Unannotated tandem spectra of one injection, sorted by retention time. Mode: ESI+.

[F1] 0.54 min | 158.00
78.9973 / 9
97.0078 / 43
106.9921 / 41
125.0027 / 100
148.0187 / 2

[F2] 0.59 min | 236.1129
87.0441 / 2
97.0285 / 2
99.0442 / 2
104.1071 / 57
117.0547 / 6
159.0655 / 100
218.1018 / 4

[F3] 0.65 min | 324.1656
83.0494 / 12
84.0447 / 22
85.0287 / 17
86.0602 / 13
87.0443 / 25
88.0759 / 22
98.0603 / 23
104.0708 / 21
111.0443 / 11
112.0758 / 10
116.0709 / 11
118.0864 / 14
121.0286 / 23
126.0552 / 16
128.0707 / 16
130.0865 / 57
142.0863 / 11
144.1023 / 22
146.0813 / 63
160.0972 / 68
178.1077 / 11
181.0498 / 16
204.1233 / 14
274.1292 / 16
288.1079 / 13
288.1442 / 21
292.1393 / 29
306.1546 / 100

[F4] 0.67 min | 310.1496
83.0494 / 10
84.0446 / 14
85.0285 / 16
86.0602 / 8
87.0442 / 23
88.0760 / 15
95.0495 / 11
97.0285 / 11
98.0601 / 16
99.0442 / 9
104.0707 / 10
111.0443 / 12
112.0758 / 9
115.0390 / 9
116.0709 / 29
124.1122 / 27
125.1157 / 9
127.0391 / 14
129.0546 / 9
130.0864 / 60
131.0705 / 9
146.0814 / 32
158.0815 / 9
160.0968 / 9
260.1133 / 16
274.1284 / 18
278.1240 / 20
292.1387 / 100

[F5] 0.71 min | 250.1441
84.0446 / 7
86.0604 / 5
97.0283 / 4
98.0602 / 3
101.0599 / 4
104.0707 / 32
104.1070 / 3
111.0439 / 5
126.0551 / 13
128.0711 / 3
129.0545 / 3
138.0551 / 7
140.0706 / 4
141.0550 / 4
154.0499 / 2
158.0813 / 3
168.0658 / 4
182.0816 / 5
196.0971 / 2
200.0917 / 5
204.1015 / 3
206.1184 / 3
214.1074 / 3
218.1026 / 5
232.0972 / 4
232.1180 / 7
232.1351 / 3
250.1442 / 100

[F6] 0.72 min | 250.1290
83.0493 / 10
84.0446 / 29
85.0285 / 10
86.0602 / 17
96.0444 / 12
97.0285 / 22
98.0602 / 16
101.0600 / 14
104.0707 / 100
104.1070 / 11
111.0441 / 25
114.0553 / 10
126.0552 / 63
128.0706 / 17
129.0549 / 10
138.0550 / 31
140.0705 / 22
158.0815 / 12
168.0652 / 16
182.0807 / 23
186.0768 / 11
196.0968 / 10
200.0919 / 24
204.1035 / 10
208.9542 / 14
218.1028 / 26
232.0974 / 17
232.1182 / 35

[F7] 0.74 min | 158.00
78.9973 / 9
84.9599 / 25
97.0078 / 45
98.0601 / 3
102.9704 / 6
106.9921 / 40
120.9811 / 3
125.0027 / 100
148.0186 / 3

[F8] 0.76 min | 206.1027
82.0653 / 8
83.0493 / 23
84.0446 / 27
85.0286 / 16
86.0602 / 13
88.0758 / 7
97.0285 / 3
98.0601 / 9
99.0441 / 8
100.0759 / 5
110.0602 / 22
111.0442 / 55
112.0755 / 4
114.0551 / 7
116.0531 / 4
126.0551 / 31
128.0708 / 100
129.0549 / 5
132.1020 / 6
146.0604 / 25
146.0812 / 22
152.0708 / 12
156.0658 / 5
170.0814 / 87
174.1126 / 5
188.0921 / 33
188.1279 / 7
206.1019 / 5

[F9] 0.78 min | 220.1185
82.0653 / 9
83.0494 / 41
84.0447 / 71
85.0286 / 16
86.0602 / 10
97.0649 / 8
98.0602 / 15
99.0441 / 10
100.0758 / 13
110.0602 / 33
111.0442 / 53
114.0551 / 14
115.0756 / 8
124.0759 / 9
125.0600 / 18
126.0551 / 100
128.0707 / 69
140.0708 / 7
142.0501 / 9
142.0866 / 21
146.0813 / 8
152.0709 / 19
170.0815 / 77
178.0714 / 9
184.0976 / 11
188.0925 / 21
190.9534 / 7
202.1075 / 16

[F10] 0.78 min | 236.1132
84.0456 / 3
96.0447 / 2
97.0285 / 2
98.0603 / 2
117.0547 / 3
126.0551 / 10
138.0551 / 17
144.0656 / 3
159.0655 / 100
168.0659 / 4
200.0915 / 2
218.1010 / 3

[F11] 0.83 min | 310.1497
83.0496 / 8
84.0448 / 14
85.0286 / 10
87.0442 / 22
88.0758 / 9
95.0493 / 10
98.0602 / 12
99.0440 / 9
111.0442 / 7
112.0757 / 9
115.0390 / 10
116.0708 / 31
123.0442 / 9
127.0391 / 10
128.0704 / 9
130.0864 / 61
131.0705 / 13
139.0392 / 11
146.0813 / 29
164.0918 / 7
165.0551 / 11
190.1076 / 10
242.1025 / 7
260.1137 / 12
274.1286 / 24
278.1232 / 10
292.1391 / 88
310.1494 / 100

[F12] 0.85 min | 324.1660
84.0446 / 10
85.0286 / 6
87.0443 / 13
88.0759 / 11
98.0602 / 11
99.0442 / 5
112.0507 / 6
112.0759 / 6
116.0708 / 5
118.0864 / 9
121.0286 / 18
126.0552 / 10
128.0709 / 6
130.0865 / 28
139.0393 / 5
144.1023 / 12
146.0815 / 19
160.0972 / 41
178.1076 / 5
181.0499 / 13
204.1236 / 8
211.0605 / 5
274.1288 / 7
288.1080 / 11
288.1443 / 10
292.1390 / 10
306.1545 / 59
324.1661 / 100

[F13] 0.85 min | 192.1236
83.0494 / 5
84.0446 / 10
84.0810 / 5
85.0286 / 6
85.0651 / 5
86.0603 / 12
87.0443 / 9
88.0759 / 23
97.0650 / 7
98.0602 / 39
99.0442 / 6
100.0758 / 13
101.0837 / 5
102.0551 / 22
110.0603 / 5
112.0759 / 9
113.0599 / 26
114.0916 / 7
116.0708 / 4
118.0864 / 25
119.0494 / 17
128.0708 / 5
132.1021 / 11
142.0866 / 19
149.1077 / 5
160.0972 / 100
174.1129 / 20
192.1233 / 41

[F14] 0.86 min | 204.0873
83.0494 / 2
84.0447 / 57
85.0287 / 3
90.0553 / 4
96.0446 / 12
97.0286 / 10
98.0603 / 14
99.0443 / 3
109.0287 / 4
111.0443 / 2
114.0553 / 5
126.0552 / 94
127.0393 / 5
138.0552 / 100
142.0500 / 2
142.0866 / 15
144.0658 / 40
162.0766 / 5
168.0659 / 14
186.0765 / 11
204.0867 / 10

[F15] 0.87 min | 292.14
84.0446 / 5
86.0602 / 4
87.0443 / 15
88.0759 / 10
94.0652 / 5
95.0493 / 4
98.0602 / 9
99.0437 / 4
104.0708 / 7
110.0595 / 4
111.0441 / 4
116.0711 / 10
126.0550 / 7
127.0383 / 4
130.0865 / 37
131.0703 / 5
146.0810 / 5
148.0972 / 7
164.0702 / 4
206.0802 / 4
224.0918 / 5
229.1190 / 5
231.0982 / 5
242.1026 / 7
256.1166 / 6
260.1132 / 22
274.1291 / 19
292.1380 / 100

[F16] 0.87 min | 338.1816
83.0495 / 9
84.0447 / 9
85.0287 / 9
86.0602 / 6
88.0759 / 29
98.0602 / 16
99.0442 / 7
100.0759 / 6
101.0604 / 7
110.0601 / 6
111.0443 / 9
112.0758 / 19
114.0915 / 7
118.0864 / 48
121.0288 / 9
126.0551 / 13
132.1023 / 11
142.0866 / 15
144.1026 / 8
160.0973 / 86
174.1128 / 35
181.0499 / 7
192.1230 / 9
302.1227 / 10
306.1549 / 10
320.1324 / 9
320.1704 / 25
338.1838 / 100

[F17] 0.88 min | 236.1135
84.0447 / 42
88.0218 / 6
90.0551 / 2
96.0445 / 3
97.0286 / 5
98.0602 / 8
99.0442 / 5
104.0708 / 6
115.0392 / 2
116.0709 / 4
118.0501 / 2
126.0552 / 100
138.0552 / 30
140.0707 / 3
141.0548 / 4
144.0658 / 13
158.0817 / 7
159.0656 / 44
168.0659 / 9
176.0203 / 7
176.0923 / 5
182.0818 / 2
186.0764 / 9
200.0922 / 4
204.0871 / 16
218.1024 / 10

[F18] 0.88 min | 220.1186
82.0653 / 8
83.0494 / 20
84.0447 / 31
85.0286 / 20
86.0603 / 20
96.0446 / 10
98.0604 / 8
99.0443 / 31
100.0759 / 18
104.0708 / 100
110.0603 / 37
111.0443 / 28
114.0552 / 9
125.0601 / 13
126.0553 / 41
128.0708 / 48
132.0658 / 10
142.0499 / 8
142.0866 / 26
143.0706 / 8
152.0710 / 26
160.0610 / 16
160.0972 / 15
170.0815 / 41
184.0978 / 10
188.0923 / 11
202.1079 / 38
220.1171 / 19

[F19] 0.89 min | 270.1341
75.0443 / 1
85.0286 / 3
87.0441 / 1
91.0392 / 1
93.0699 / 1
96.0810 / 1
97.0286 / 3
97.0654 / 1
98.0602 / 1
99.0442 / 1
111.0441 / 1
115.0391 / 1
124.0395 / 11
124.0756 / 1
125.0599 / 2
127.0392 / 2
129.0550 / 2
138.0917 / 2
145.0504 / 2
148.0755 / 1
158.0819 / 1
166.0866 / 15
184.0972 / 1
203.0549 / 1
206.1175 / 1
222.1130 / 1
252.1212 / 1
270.1339 / 100

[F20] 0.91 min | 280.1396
85.0289 / 14
97.0286 / 19
98.0602 / 64
99.0444 / 17
104.0708 / 74
111.0441 / 16
115.0390 / 15
116.0709 / 43
126.0551 / 16
128.0708 / 53
139.0392 / 24
142.0865 / 70
149.0238 / 19
155.0340 / 21
158.0819 / 63
170.0816 / 33
176.0923 / 35
184.0981 / 16
185.0449 / 17
188.0920 / 68
212.0921 / 16
220.1183 / 90
227.0562 / 13
230.1028 / 36
244.1181 / 23
248.1132 / 38
262.1290 / 75
280.1389 / 100

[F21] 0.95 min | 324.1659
83.0494 / 13
84.0449 / 16
85.0287 / 34
86.0603 / 10
87.0443 / 38
88.0759 / 13
95.0492 / 12
97.0286 / 12
98.0602 / 30
99.0442 / 16
101.0599 / 11
111.0444 / 15
116.0709 / 22
126.0553 / 13
127.0395 / 22
128.0708 / 16
130.0866 / 100
138.0551 / 12
146.0815 / 81
160.0974 / 34
178.1080 / 11
224.0928 / 11
256.1190 / 13
274.1300 / 26
288.1441 / 15
292.1395 / 28
306.1555 / 100
307.1269 / 11

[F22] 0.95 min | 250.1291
83.0495 / 3
84.0448 / 9
85.0287 / 3
86.0602 / 4
89.0599 / 4
90.0553 / 4
96.0447 / 3
97.0289 / 5
98.0603 / 10
104.0708 / 100
111.0444 / 9
114.0556 / 6
126.0553 / 16
128.0709 / 5
129.0549 / 6
138.0554 / 18
140.0709 / 14
151.0757 / 4
158.0815 / 4
168.0660 / 10
170.0823 / 4
182.0818 / 5
200.0923 / 10
204.1027 / 3
214.1082 / 3
218.1022 / 10
232.0975 / 5
232.1185 / 7

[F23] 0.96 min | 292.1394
83.0493 / 6
84.0447 / 6
85.0287 / 5
86.0605 / 6
87.0443 / 9
88.0760 / 6
95.0493 / 6
98.0603 / 12
99.0443 / 8
104.0709 / 10
111.0444 / 7
111.0808 / 9
112.0760 / 6
116.0709 / 60
126.0553 / 14
130.0867 / 18
136.0760 / 6
139.0394 / 8
146.0819 / 5
164.0710 / 7
190.1079 / 6
200.1286 / 7
224.0919 / 8
242.1025 / 10
256.1185 / 7
260.1125 / 8
274.1290 / 39
292.1411 / 100

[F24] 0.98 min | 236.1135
84.0447 / 22
86.0603 / 5
88.0394 / 2
97.0287 / 3
98.0603 / 5
99.0446 / 3
104.0708 / 37
111.0442 / 4
112.0396 / 2
115.0392 / 6
116.0707 / 3
117.0547 / 5
118.0501 / 11
126.0552 / 46
127.0390 / 3
138.0554 / 7
140.0708 / 3
141.0551 / 3
144.0659 / 5
154.0500 / 2
158.0819 / 3
159.0656 / 100
168.0661 / 7
176.0923 / 3
186.0766 / 5
204.0871 / 11
218.1024 / 5
218.1219 / 4

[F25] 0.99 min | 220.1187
82.0655 / 10
83.0495 / 23
84.0447 / 22
85.0287 / 36
85.0650 / 4
86.0603 / 10
98.0603 / 7
99.0442 / 6
100.0759 / 6
104.0708 / 16
110.0603 / 21
111.0443 / 63
112.0760 / 3
113.0600 / 14
114.0553 / 5
124.0758 / 4
125.0599 / 5
126.0552 / 30
128.0708 / 100
129.0548 / 12
142.0866 / 11
146.0815 / 10
152.0709 / 14
160.0974 / 4
170.0815 / 92
188.0921 / 33
202.1075 / 8
220.1172 / 8

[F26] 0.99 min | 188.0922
82.0655 / 10
83.0494 / 25
84.0447 / 71
85.0287 / 29
86.0603 / 11
96.0445 / 2
98.0602 / 8
100.0758 / 6
110.0603 / 19
111.0443 / 64
112.0762 / 3
114.0551 / 6
124.0761 / 3
126.0552 / 47
128.0708 / 100
129.0549 / 9
140.0708 / 5
142.0865 / 2
143.0822 / 2
146.0815 / 12
152.0708 / 9
156.0661 / 2
170.0815 / 44
188.0920 / 23

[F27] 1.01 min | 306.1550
83.0493 / 10
84.0447 / 6
87.0444 / 30
88.0760 / 28
98.0603 / 17
104.0707 / 10
109.0648 / 9
110.0603 / 16
112.0395 / 6
112.0761 / 10
121.0284 / 25
126.0552 / 16
126.0916 / 9
127.0396 / 9
130.0866 / 100
135.0444 / 11
138.0552 / 16
139.0395 / 12
156.0657 / 10
160.0968 / 9
174.0768 / 13
181.0498 / 24
211.0734 / 19
214.1072 / 10
219.0976 / 10
256.1186 / 10
274.1300 / 24
288.1444 / 44

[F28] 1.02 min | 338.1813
82.0653 / 9
83.0493 / 9
84.0447 / 17
85.0286 / 12
87.0442 / 15
88.0757 / 18
98.0600 / 15
99.0441 / 11
100.0762 / 5
102.0552 / 5
110.0601 / 9
111.0443 / 11
115.0390 / 8
118.0866 / 10
126.0556 / 12
127.0392 / 9
128.0708 / 16
130.0869 / 5
138.0551 / 10
142.0865 / 13
144.1024 / 10
146.0814 / 9
160.0973 / 100
174.1124 / 16
306.1554 / 14
320.1256 / 9
320.1720 / 21
321.1093 / 9

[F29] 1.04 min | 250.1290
83.0493 / 3
84.0446 / 7
86.0603 / 16
98.0602 / 5
101.0600 / 5
104.0708 / 100
108.0447 / 3
111.0443 / 7
122.0814 / 5
126.0552 / 16
128.0708 / 5
129.0551 / 3
138.0553 / 5
140.0708 / 9
141.0549 / 5
158.0816 / 9
168.0660 / 3
182.0816 / 11
200.0922 / 13
204.1020 / 2
214.1083 / 2
218.1025 / 8
227.0361 / 2
232.0976 / 4
232.1187 / 7

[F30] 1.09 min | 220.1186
82.0653 / 5
83.0494 / 17
84.0446 / 67
85.0286 / 4
86.0602 / 6
98.0602 / 4
100.0757 / 2
104.0707 / 4
110.0602 / 16
111.0442 / 30
114.0551 / 4
126.0551 / 100
128.0707 / 41
129.0547 / 2
142.0864 / 2
146.0811 / 4
152.0708 / 10
160.0970 / 3
170.0814 / 49
188.0919 / 18
202.1076 / 5

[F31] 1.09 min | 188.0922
82.0653 / 6
83.0493 / 21
84.0446 / 100
85.0285 / 4
86.0601 / 5
98.0601 / 4
100.0758 / 3
110.0602 / 11
111.0441 / 28
126.0550 / 85
128.0706 / 33
146.0812 / 4
152.0707 / 5
170.0813 / 21
188.0917 / 9

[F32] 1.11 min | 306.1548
83.0494 / 5
84.0446 / 9
87.0443 / 31
88.0758 / 33
97.0282 / 4
98.0601 / 15
99.0441 / 6
109.0648 / 5
110.0602 / 6
111.0441 / 5
112.0756 / 10
121.0285 / 14
124.0757 / 4
126.0549 / 16
128.0706 / 4
130.0864 / 100
132.0656 / 5
138.0550 / 5
144.1021 / 5
153.0545 / 10
181.0496 / 30
193.0498 / 6
204.1233 / 5
214.1078 / 10
249.1429 / 5
256.1177 / 9
274.1282 / 69
288.1435 / 29

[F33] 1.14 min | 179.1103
85.0650 / 100
87.0443 / 4
87.0806 / 4
89.0599 / 93
105.0700 / 2
117.0912 / 38
133.0653 / 2
133.1010 / 3
179.1091 / 9

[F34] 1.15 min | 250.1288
83.0492 / 3
84.0446 / 14
86.0602 / 17
97.0286 / 5
98.0601 / 11
101.0597 / 6
104.0707 / 100
108.0444 / 4
111.0442 / 13
112.0756 / 4
113.0597 / 5
122.0813 / 5
126.0551 / 43
127.0392 / 4
129.0546 / 5
138.0553 / 7
140.0707 / 19
141.0548 / 10
158.0816 / 16
168.0657 / 25
172.0977 / 4
182.0813 / 16
186.0760 / 6
200.0920 / 16
204.1022 / 6
218.1024 / 15
232.0970 / 8
232.1182 / 12

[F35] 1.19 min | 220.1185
82.0654 / 7
83.0494 / 15
84.0446 / 63
85.0287 / 4
86.0602 / 8
97.0284 / 4
98.0601 / 4
99.0443 / 3
100.0758 / 8
102.0551 / 3
104.0707 / 5
110.0602 / 25
111.0442 / 28
114.0552 / 7
116.0710 / 6
126.0551 / 100
128.0708 / 66
129.0547 / 3
138.0550 / 2
142.0865 / 5
143.0703 / 4
146.0814 / 25
152.0710 / 12
160.0969 / 5
170.0814 / 54
188.0920 / 38
188.1279 / 5
202.1073 / 7

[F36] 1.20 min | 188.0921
82.0654 / 7
83.0494 / 15
84.0446 / 100
85.0286 / 12
86.0602 / 8
96.0444 / 4
97.0285 / 4
98.0603 / 4
99.0443 / 2
100.0758 / 8
110.0602 / 15
111.0442 / 28
114.0552 / 7
124.0756 / 2
126.0551 / 86
128.0708 / 56
129.0547 / 7
142.0866 / 2
146.0813 / 19
152.0707 / 4
156.0658 / 4
170.0814 / 22
188.0919 / 19

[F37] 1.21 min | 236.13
117.0547 / 5
126.0552 / 3
159.0655 / 100
176.1063 / 2
218.1186 / 4
236.1285 / 91

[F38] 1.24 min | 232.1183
82.0653 / 13
83.0493 / 20
84.0446 / 51
85.0287 / 17
95.0492 / 14
96.0446 / 14
98.0602 / 35
99.0442 / 12
110.0602 / 14
111.0441 / 30
112.0758 / 13
126.0551 / 42
128.0708 / 29
138.0553 / 29
140.0707 / 76
142.0865 / 23
154.0500 / 15
155.0705 / 12
158.0816 / 17
168.0662 / 12
170.0816 / 12
173.0815 / 12
182.0815 / 21
196.0972 / 14
200.0916 / 25
208.9555 / 36
214.1070 / 52
232.1152 / 100

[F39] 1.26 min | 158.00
78.9973 / 8
97.0078 / 41
98.0602 / 15
99.0442 / 3
106.9921 / 39
116.0708 / 2
125.0027 / 100
140.0707 / 4
148.0188 / 3

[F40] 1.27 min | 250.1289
84.0447 / 25
97.0285 / 17
98.0601 / 33
99.0443 / 12
104.0707 / 54
111.0440 / 41
113.0599 / 23
118.0502 / 22
126.0551 / 100
128.0706 / 12
129.0547 / 12
138.0553 / 40
140.0708 / 43
141.0549 / 38
155.0706 / 13
158.0815 / 26
168.0661 / 31
172.0973 / 12
182.0818 / 18
186.0764 / 18
190.1228 / 12
200.0921 / 25
204.1022 / 16
208.9554 / 15
218.1023 / 63
232.0975 / 32
232.1180 / 38
232.1354 / 17

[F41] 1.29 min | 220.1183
82.0653 / 9
83.0495 / 13
84.0447 / 56
86.0603 / 7
88.0761 / 6
96.0443 / 5
99.0445 / 7
100.0759 / 13
102.0549 / 5
110.0602 / 23
111.0442 / 37
114.0552 / 8
116.0707 / 12
125.0598 / 5
126.0552 / 85
128.0708 / 100
129.0543 / 5
138.0552 / 8
142.0866 / 8
146.0814 / 30
152.0706 / 7
156.0656 / 5
160.0967 / 5
170.0815 / 82
188.0921 / 44
188.1280 / 11
202.1082 / 7
202.1232 / 5

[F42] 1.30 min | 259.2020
84.0810 / 3
101.0598 / 4
111.0441 / 4
112.0759 / 100
129.0547 / 3
130.0864 / 6
147.0646 / 3
172.1339 / 5
189.1602 / 5
200.1285 / 4
241.1197 / 3
259.2018 / 91

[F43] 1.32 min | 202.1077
75.0444 / 19
82.0653 / 25
83.0494 / 35
84.0446 / 68
86.0601 / 13
96.0809 / 13
97.0649 / 26
98.0603 / 35
99.0442 / 100
100.0760 / 21
110.0602 / 38
111.0443 / 60
114.0554 / 13
124.0759 / 31
125.0599 / 57
126.0553 / 39
128.0707 / 78
140.0705 / 16
142.0500 / 24
142.0865 / 56
143.0706 / 25
152.0710 / 15
160.0973 / 19
166.0867 / 17
170.0812 / 36
170.1176 / 13
184.0971 / 41
202.1073 / 91

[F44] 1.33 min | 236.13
117.0549 / 4
159.0655 / 100
168.0657 / 2
218.1179 / 5
236.1286 / 77

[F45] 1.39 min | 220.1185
82.0654 / 7
83.0494 / 12
84.0446 / 24
86.0602 / 6
88.0757 / 5
96.0444 / 4
98.0602 / 6
99.0440 / 4
100.0759 / 6
102.0554 / 2
110.0602 / 15
111.0442 / 42
114.0554 / 4
116.0709 / 9
124.0762 / 3
126.0552 / 42
128.0708 / 84
129.0549 / 3
132.1024 / 3
138.0550 / 4
146.0815 / 6
152.0706 / 10
156.0662 / 3
170.0815 / 100
178.1224 / 4
188.0921 / 22
188.1280 / 6
202.1242 / 4

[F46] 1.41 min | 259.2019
84.0810 / 4
95.0493 / 2
101.0599 / 2
111.0442 / 3
112.0759 / 100
129.0542 / 2
130.0864 / 6
172.1337 / 6
189.1601 / 5
200.1275 / 4
259.2019 / 92

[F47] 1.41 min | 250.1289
84.0448 / 5
86.0601 / 9
96.0445 / 4
98.0603 / 8
101.0599 / 14
104.0707 / 100
111.0442 / 6
113.0598 / 9
118.0498 / 4
126.0550 / 22
129.0549 / 9
132.0657 / 4
138.0554 / 8
140.0707 / 9
141.0550 / 9
155.0704 / 2
158.0817 / 5
161.0821 / 2
168.0660 / 7
172.0974 / 6
182.0817 / 4
190.1235 / 3
200.0923 / 4
204.1030 / 5
218.1024 / 9
232.0974 / 9
232.1180 / 11
232.1352 / 4

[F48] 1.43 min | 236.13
87.0444 / 2
88.0759 / 3
99.0441 / 2
117.0548 / 4
126.0549 / 2
141.0547 / 3
146.0814 / 2
159.0655 / 100
176.1062 / 3
190.1228 / 2
218.1185 / 5
236.1284 / 76

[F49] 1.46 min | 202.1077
75.0444 / 15
83.0494 / 13
84.0447 / 27
84.9599 / 7
86.0604 / 7
96.0812 / 5
97.0651 / 9
98.0601 / 17
99.0442 / 16
100.0759 / 8
110.0602 / 11
111.0442 / 14
112.0758 / 5
114.0553 / 7
124.0759 / 11
125.0598 / 14
126.0551 / 8
128.0709 / 12
140.0709 / 4
142.0499 / 11
142.0865 / 16
143.0704 / 5
154.0865 / 5
166.0863 / 7
170.0815 / 8
170.1182 / 5
184.0972 / 100
202.1074 / 57

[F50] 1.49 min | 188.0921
82.0290 / 3
83.0494 / 4
84.0446 / 18
86.0602 / 16
96.0445 / 13
98.0601 / 4
110.0602 / 3
111.0442 / 10
114.0551 / 36
126.0551 / 17
128.0708 / 100
129.0547 / 3
142.0500 / 3
146.0814 / 67
156.0657 / 33
170.0815 / 8
188.0921 / 11

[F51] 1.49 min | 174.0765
82.0290 / 3
86.0602 / 7
88.0759 / 5
96.0445 / 10
100.0394 / 40
114.0551 / 14
118.0499 / 2
128.0708 / 33
132.0657 / 100
142.0501 / 33
156.0657 / 12
174.0766 / 10

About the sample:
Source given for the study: environmental samples
MS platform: Q Exactive
Preparation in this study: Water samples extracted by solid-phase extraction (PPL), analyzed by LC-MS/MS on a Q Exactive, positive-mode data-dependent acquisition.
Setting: coral reef, Moorea
Material: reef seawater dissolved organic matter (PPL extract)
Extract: solid-phase extraction (PPL)
Title: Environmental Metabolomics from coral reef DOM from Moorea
